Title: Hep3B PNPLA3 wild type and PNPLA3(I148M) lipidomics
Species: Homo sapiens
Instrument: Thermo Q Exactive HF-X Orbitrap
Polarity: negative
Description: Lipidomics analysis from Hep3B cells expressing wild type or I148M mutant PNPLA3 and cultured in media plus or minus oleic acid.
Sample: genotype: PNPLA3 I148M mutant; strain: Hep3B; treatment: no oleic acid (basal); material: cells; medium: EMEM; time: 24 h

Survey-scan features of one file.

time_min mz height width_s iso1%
20.84 265.9505 4.9e4 9 -
20.84 611.1480 3.6e4 11 -
20.84 429.3568 3.6e4 15 -
20.85 521.9131 2.8e5 23 -
20.85 385.9387 2.4e5 25 30
20.85 248.8847 1.5e5 7 -
20.85 514.8928 1.2e5 16 -
20.85 410.9513 8.1e4 20 -
20.85 401.9253 6.7e4 21 -
20.85 472.9172 4.9e4 13 -
20.85 453.9258 4.7e4 11 -
20.85 376.9037 4.7e4 13 -
20.85 498.9161 4.4e4 21 -
20.87 504.9364 3.1e5 21 -
20.87 274.9766 2.2e5 23 -
20.87 374.9065 1.4e5 22 -
20.87 273.9804 6.8e4 22 -
20.87 556.8806 5.8e4 20 -
20.87 532.9424 4.3e4 13 -
20.88 667.6241 9.5e4 25 -
20.88 606.9473 7.3e4 19 -
20.88 674.9342 5.8e4 18 -
20.88 352.9878 5.0e4 21 -
20.88 369.9647 4.9e4 6 -
20.88 464.9546 4.7e4 14 -
20.88 514.4545 4.5e4 59 -
20.88 444.8911 4.1e4 13 -
20.90 510.8810 9.0e4 20 -
20.90 604.8717 7.7e4 12 -
20.90 650.8682 4.5e4 17 -
20.90 739.7189 3.8e4 9 -
20.90 482.3357 3.7e4 22 -
20.90 657.4744 3.7e4 7 -
20.90 692.8559 3.5e4 16 -
20.91 588.8975 1.8e5 20 -
20.91 460.9434 3.9e4 17 -
20.93 624.8677 4.7e4 18 -
20.94 656.8852 1.9e5 21 -
20.94 280.8983 6.7e4 23 -
20.94 672.8595 5.5e4 21 -
